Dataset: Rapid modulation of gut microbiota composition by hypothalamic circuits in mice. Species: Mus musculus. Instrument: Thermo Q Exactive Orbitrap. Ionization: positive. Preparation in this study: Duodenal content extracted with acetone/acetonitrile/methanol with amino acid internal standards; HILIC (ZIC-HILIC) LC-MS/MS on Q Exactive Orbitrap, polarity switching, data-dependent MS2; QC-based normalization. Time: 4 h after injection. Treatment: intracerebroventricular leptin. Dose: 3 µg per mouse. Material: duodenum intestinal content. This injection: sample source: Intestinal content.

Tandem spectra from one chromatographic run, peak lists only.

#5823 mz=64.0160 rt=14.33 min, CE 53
m/z,abundance
64.0186,999
57.2722,542
56.1368,513
53.6606,553
53.2359,517

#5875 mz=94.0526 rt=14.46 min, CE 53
m/z,abundance
94.0531,595
85.9116,448
52.0186,999

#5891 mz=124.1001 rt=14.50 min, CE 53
m/z,abundance
77.0913,999
75.0750,28
68.9002,26
61.0647,56
59.0680,509

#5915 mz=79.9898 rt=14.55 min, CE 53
m/z,abundance
79.9901,999
75.0435,806
65.4522,748
50.2715,712

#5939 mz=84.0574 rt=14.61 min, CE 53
m/z,abundance
56.0498,999
50.5534,374

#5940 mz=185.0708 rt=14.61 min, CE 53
m/z,abundance
126.0034,333
125.0000,537
105.1104,47
99.9885,26
98.9843,999
87.0998,998
86.0964,43
72.0764,314
71.0731,88
61.0845,110
60.0811,94
59.0688,50
58.0655,45
57.0532,68
56.0499,44

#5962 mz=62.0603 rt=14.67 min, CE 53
m/z,abundance
62.0603,999
59.6259,64
56.1113,65
52.4181,78

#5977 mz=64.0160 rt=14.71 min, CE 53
m/z,abundance
64.0186,999
53.3056,379

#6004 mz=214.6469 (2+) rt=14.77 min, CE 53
m/z,abundance
402.0849,437
276.9781,409
212.2006,355
170.8508,350
142.9844,343
141.9251,357
101.1684,320
98.4309,365
92.0021,821
86.7112,313
86.0966,817
70.0652,999
61.4543,275

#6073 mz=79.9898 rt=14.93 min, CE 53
m/z,abundance
59.3765,914
51.1936,999

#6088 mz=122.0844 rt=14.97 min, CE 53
m/z,abundance
95.0208,69
88.6423,59
77.0913,999
70.7309,56
68.1705,72
65.1662,61
64.6615,54
59.0680,452
55.1314,52

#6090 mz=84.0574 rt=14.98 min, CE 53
m/z,abundance
84.0555,640
56.0499,999

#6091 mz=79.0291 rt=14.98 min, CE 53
m/z,abundance
79.0292,156
52.0186,999

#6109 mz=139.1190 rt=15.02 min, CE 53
m/z,abundance
125.0320,91
122.0683,135
121.0396,116
100.9080,91
96.0439,92
92.1104,999
92.0046,181
91.9999,107
81.0449,95
74.0868,170

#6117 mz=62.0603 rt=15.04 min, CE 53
m/z,abundance
62.0604,999
53.8818,73

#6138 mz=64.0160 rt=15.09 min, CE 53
m/z,abundance
64.0184,999
55.7421,679

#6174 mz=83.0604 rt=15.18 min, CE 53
m/z,abundance
83.0604,999
58.7838,357

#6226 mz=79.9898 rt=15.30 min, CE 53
m/z,abundance
68.9291,999
63.2669,854
57.2045,877

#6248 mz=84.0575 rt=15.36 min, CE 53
m/z,abundance
77.6578,378
56.5549,357
56.0499,999
53.7533,309
52.8756,361

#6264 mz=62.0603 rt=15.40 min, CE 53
m/z,abundance
62.0603,999
55.5167,51
53.7006,53
50.2085,61

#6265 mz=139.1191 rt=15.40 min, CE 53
m/z,abundance
122.0679,136
92.1103,999
74.0867,161

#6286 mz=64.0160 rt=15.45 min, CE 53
m/z,abundance
64.0185,999
52.8293,409
52.8159,474
50.1814,388

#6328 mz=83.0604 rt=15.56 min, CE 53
m/z,abundance
83.0605,999
62.9109,242

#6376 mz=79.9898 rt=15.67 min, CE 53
m/z,abundance
69.6625,999
65.9296,954
50.9211,876

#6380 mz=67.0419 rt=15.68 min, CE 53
m/z,abundance
61.5994,895
59.9967,999
59.6880,810
56.8847,849
54.0880,761

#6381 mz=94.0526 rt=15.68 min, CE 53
m/z,abundance
94.0527,999
82.9543,734
73.0189,599
53.0265,813

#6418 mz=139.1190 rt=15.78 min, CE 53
m/z,abundance
122.0684,90
121.0396,119
92.1104,999
71.0015,74

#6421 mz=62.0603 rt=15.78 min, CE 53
m/z,abundance
62.0603,999
58.6132,64
56.9566,53
55.6309,68

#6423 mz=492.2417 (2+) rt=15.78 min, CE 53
m/z,abundance
886.9984,28
833.7700,26
828.8831,27
780.3318,40
492.2427,999
452.2955,27
308.1184,54
270.1102,41
269.1063,25
260.1971,25
231.1558,23
204.8448,23
193.1091,91
170.0608,26
159.0919,35
157.0446,23
148.0870,56
147.1128,37
135.8303,22
133.9553,28
130.0865,38
130.0656,51
129.1024,37
118.9550,25
115.0546,38
110.0714,408
95.0605,64
93.0449,109
89.5630,21
86.0964,128
84.0809,270
83.0604,149
82.0523,31
81.0448,42
70.0653,250

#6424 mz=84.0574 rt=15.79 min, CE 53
m/z,abundance
78.2766,610
73.1677,524
67.5176,617
61.7592,557
58.2547,510
57.2106,539
56.0499,999
54.3428,444
52.8870,441

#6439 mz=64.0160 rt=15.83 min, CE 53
m/z,abundance
64.0185,999
53.6305,414
52.2535,476

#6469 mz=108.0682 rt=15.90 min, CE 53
m/z,abundance
92.0021,306
88.9658,302
72.0812,358
63.0000,999

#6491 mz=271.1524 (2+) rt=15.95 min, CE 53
m/z,abundance
392.5336,61
358.6519,74
323.4644,75
271.1524,166
218.8115,56
159.4819,59
142.0401,53
129.1912,54
129.1025,82
125.1431,51
92.0051,119
92.0002,65
84.0809,204
70.0653,999
52.7096,46

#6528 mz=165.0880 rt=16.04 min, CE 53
m/z,abundance
165.0885,154
118.0792,999
102.0713,81
100.0556,204
89.0679,307
88.0601,138
87.0523,84
77.0912,37
73.0599,32
60.0569,143

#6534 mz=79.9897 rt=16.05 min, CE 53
m/z,abundance
67.7362,905
66.1005,999
61.2150,884
60.3680,898

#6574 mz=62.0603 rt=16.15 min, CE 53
m/z,abundance
62.0603,999
51.8811,65

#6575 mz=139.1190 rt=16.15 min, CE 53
m/z,abundance
122.0685,108
122.0602,133
121.0398,117
92.1103,999
92.0044,234
74.0867,158
64.9343,90

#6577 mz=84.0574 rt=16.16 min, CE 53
m/z,abundance
74.0648,476
56.0498,999
50.9727,446

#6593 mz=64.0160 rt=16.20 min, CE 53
m/z,abundance
64.0183,999

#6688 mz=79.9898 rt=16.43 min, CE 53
m/z,abundance
53.9782,999
50.9342,858
